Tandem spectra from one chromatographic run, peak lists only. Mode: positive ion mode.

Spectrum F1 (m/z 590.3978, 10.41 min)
87.0405 / 121
117.0861 / 98
157.1196 / 106
175.1273 / 126
186.1203 / 176
215.1431 / 81
216.9186 / 122
233.1694 / 211
255.1575 / 96
273.1863 / 80
313.1939 / 179
331.2056 / 147
337.1012 / 84
342.2182 / 95
351.2263 / 119
380.2428 / 96
380.7451 / 77
387.2323 / 79
389.2485 / 318
390.2462 / 79
409.2631 / 113
429.2763 / 77
438.2825 / 181
445.2741 / 100
447.2895 / 440
448.2950 / 82
467.3031 / 105
496.3297 / 122
505.3347 / 297
506.3391 / 115
545.3671 / 106
563.3729 / 229
564.3772 / 106
587.5464 / 394
588.5489 / 208
590.3954 / 1000

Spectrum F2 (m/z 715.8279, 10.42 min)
108.0812 / 184
115.0715 / 412
117.0869 / 808
133.0818 / 453
157.1180 / 806
159.1332 / 202
175.1291 / 1000
215.1413 / 186
233.1736 / 797
259.1704 / 140
273.1847 / 156
291.2166 / 323
314.1985 / 142
332.2229 / 140
375.2313 / 146
389.2465 / 221
405.2395 / 162
419.2595 / 265
439.2771 / 167
447.2841 / 198
449.2715 / 177
477.3038 / 214
505.3375 / 138
506.3280 / 152
535.3405 / 194
544.3674 / 149
563.3821 / 197
565.3546 / 219
621.4276 / 153
623.3908 / 164
637.4147 / 289
665.4406 / 151
679.4522 / 196
680.4612 / 144
709.4778 / 207
713.8364 / 168

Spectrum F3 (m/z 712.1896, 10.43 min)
99.0768 / 257
115.0707 / 208
117.0872 / 850
133.0828 / 234
157.1190 / 469
173.0969 / 125
175.1293 / 1000
177.1101 / 175
191.1263 / 129
197.1121 / 153
215.1552 / 150
233.1720 / 891
234.1741 / 120
235.1497 / 120
249.1649 / 119
283.1786 / 105
291.2177 / 228
292.2191 / 156
349.2635 / 148
365.1332 / 269
366.1377 / 468
367.1404 / 180
407.3019 / 119
421.2476 / 134
447.2877 / 137
463.2911 / 114
521.3293 / 157
535.3405 / 223
538.3283 / 108
563.3835 / 131
623.3889 / 136
637.4007 / 146
651.4302 / 153
681.4483 / 152
695.4482 / 122
709.4611 / 147

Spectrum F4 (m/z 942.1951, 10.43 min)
87.0395 / 212
99.0786 / 207
115.0722 / 229
117.0870 / 551
157.1199 / 386
159.1378 / 257
172.1049 / 185
175.1280 / 686
186.1186 / 307
195.1442 / 241
217.1805 / 218
223.1526 / 218
233.1717 / 1000
234.1714 / 172
235.1610 / 168
244.1630 / 459
264.1785 / 178
270.7087 / 276
290.7203 / 246
291.2173 / 330
349.2562 / 172
353.2441 / 181
430.8281 / 167
433.2891 / 171
443.2805 / 237
447.2880 / 187
447.3290 / 200
455.3114 / 204
505.3752 / 268
621.4264 / 187
651.4311 / 235
767.5219 / 302
768.5132 / 246
848.6423 / 168
878.6385 / 191
942.1979 / 961

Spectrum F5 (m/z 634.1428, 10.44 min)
115.0705 / 509
117.0883 / 611
133.0845 / 154
137.1063 / 153
147.0970 / 149
157.1183 / 611
159.1320 / 140
175.1297 / 1000
176.1339 / 138
177.1114 / 175
186.1199 / 150
215.1432 / 143
221.1312 / 145
226.9499 / 180
233.1727 / 929
291.2145 / 415
337.1004 / 172
361.2210 / 268
362.2236 / 216
365.1342 / 137
379.2688 / 134
387.2319 / 134
389.2471 / 266
419.2578 / 240
425.3133 / 196
430.2864 / 143
447.2940 / 577
477.3006 / 390
491.3160 / 153
505.3350 / 585
535.3497 / 265
561.3546 / 141
563.3752 / 417
591.3851 / 134
593.3779 / 313
621.4167 / 422

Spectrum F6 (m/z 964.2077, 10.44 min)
101.0915 / 289
115.0709 / 179
117.0859 / 444
147.0963 / 273
157.1189 / 463
159.1333 / 182
160.1376 / 260
175.1308 / 604
176.1330 / 240
177.1490 / 183
215.1585 / 179
233.1704 / 467
250.2007 / 170
261.7072 / 207
267.1806 / 297
273.1976 / 232
291.2062 / 178
302.2041 / 314
310.2027 / 414
325.2149 / 171
348.7640 / 166
448.2961 / 178
503.3192 / 180
516.3802 / 218
540.4001 / 187
557.3799 / 162
563.3732 / 208
574.4189 / 182
597.9595 / 174
690.4915 / 170
793.5268 / 195
795.5286 / 294
811.5450 / 200
922.6719 / 167
958.2012 / 172
964.2086 / 1000

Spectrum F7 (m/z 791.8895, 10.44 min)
87.0367 / 148
99.0773 / 278
115.0703 / 148
117.0874 / 877
133.0833 / 126
157.1200 / 356
175.1292 / 1000
176.1390 / 91
177.1093 / 83
206.1279 / 85
215.1396 / 103
233.1726 / 493
239.1438 / 99
249.1690 / 93
264.1767 / 106
282.1699 / 94
291.2247 / 96
292.2205 / 96
315.8715 / 96
451.2495 / 91
487.3217 / 85
505.3381 / 135
563.3812 / 116
576.3755 / 92
583.8794 / 106
593.8737 / 95
679.4606 / 94
680.4708 / 86
697.4326 / 91
706.4894 / 108
712.4481 / 88
725.4717 / 158
778.5458 / 88
788.8620 / 140
789.2258 / 129
789.5497 / 101

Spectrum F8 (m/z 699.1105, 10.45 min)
87.0322 / 101
99.0674 / 121
108.0764 / 83
115.0628 / 159
117.0783 / 1000
133.0718 / 129
137.0905 / 98
157.1063 / 453
159.1220 / 87
175.1155 / 609
186.1071 / 216
215.1478 / 91
233.1522 / 603
244.1447 / 89
259.1427 / 103
273.1819 / 109
277.1783 / 89
291.1912 / 181
337.0740 / 189
389.2162 / 148
405.2122 / 111
419.2191 / 132
447.2511 / 135
449.2337 / 157
477.2619 / 141
488.3145 / 82
507.2817 / 81
521.2868 / 154
535.2941 / 82
563.3271 / 109
564.3384 / 81
579.3265 / 81
651.3783 / 87
679.4021 / 127
695.3969 / 86
696.4155 / 92

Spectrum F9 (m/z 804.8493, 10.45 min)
89.0464 / 169
99.0682 / 214
101.0851 / 123
115.0612 / 428
117.0782 / 856
133.0777 / 174
157.1054 / 1000
159.1196 / 298
175.1147 / 910
176.1173 / 147
186.1097 / 177
195.1081 / 125
215.1490 / 217
233.1529 / 418
234.1551 / 201
235.1415 / 158
262.1694 / 131
273.1779 / 214
291.1946 / 372
305.1427 / 117
327.1712 / 210
349.2281 / 304
360.2184 / 130
363.1647 / 154
371.2036 / 154
407.2625 / 152
432.2419 / 167
439.2393 / 152
447.2424 / 138
496.2781 / 122
503.2721 / 134
518.3196 / 115
639.3782 / 158
692.4251 / 121
795.4878 / 230
802.8186 / 125

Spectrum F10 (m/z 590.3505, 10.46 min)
115.0645 / 74
117.0775 / 136
137.0906 / 70
157.1073 / 94
158.9484 / 72
175.1166 / 139
215.1264 / 112
216.9055 / 111
233.1564 / 249
291.1913 / 118
313.1734 / 94
331.1846 / 160
371.2125 / 163
380.2128 / 138
380.7184 / 102
389.2184 / 419
390.2202 / 79
400.2252 / 88
409.7310 / 83
429.2415 / 120
438.2552 / 144
445.2380 / 111
447.2541 / 480
448.2557 / 153
467.2761 / 96
487.2814 / 88
505.2920 / 229
506.2980 / 125
525.2979 / 61
525.8154 / 68
561.3177 / 110
563.3296 / 243
564.3320 / 115
587.5016 / 559
588.5014 / 217
590.3483 / 1000

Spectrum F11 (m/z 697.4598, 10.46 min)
99.0676 / 195
101.0844 / 121
115.0619 / 484
117.0785 / 680
133.0716 / 153
157.1075 / 612
159.1196 / 147
175.1159 / 1000
191.1099 / 125
197.0961 / 116
205.1254 / 134
215.1229 / 344
226.9267 / 116
233.1542 / 905
234.1594 / 135
244.1435 / 124
273.1607 / 142
291.1877 / 393
302.1777 / 134
337.0775 / 222
382.0827 / 139
389.2119 / 153
405.1968 / 137
447.2539 / 214
463.2454 / 141
477.2670 / 126
503.2852 / 211
505.2923 / 273
521.2874 / 118
535.2984 / 208
593.3410 / 118
621.3677 / 192
623.3505 / 125
651.3791 / 129
662.4083 / 155
695.4261 / 116

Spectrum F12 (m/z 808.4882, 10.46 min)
99.0677 / 403
115.0612 / 290
116.0644 / 170
117.0778 / 938
133.0728 / 408
157.1048 / 627
175.1153 / 1000
177.0954 / 258
197.0945 / 256
206.1177 / 148
215.1424 / 203
233.1543 / 957
235.7815 / 136
281.1602 / 155
291.1894 / 348
292.1962 / 148
308.2194 / 173
319.7075 / 149
337.0703 / 174
349.2301 / 174
371.7194 / 139
407.2664 / 143
411.1973 / 151
429.2371 / 201
474.2766 / 136
665.4002 / 197
709.3839 / 151
738.4356 / 143
767.4464 / 201
769.4228 / 157
793.4905 / 137
805.4998 / 163
806.1609 / 402
806.4963 / 441
806.8351 / 428
808.4873 / 283

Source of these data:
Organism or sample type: Mus musculus
Mass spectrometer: maXis
Material: feces
Strain: C57BL/6NHsd
Project: Letrozole Treated Mice Fecal Metabolome
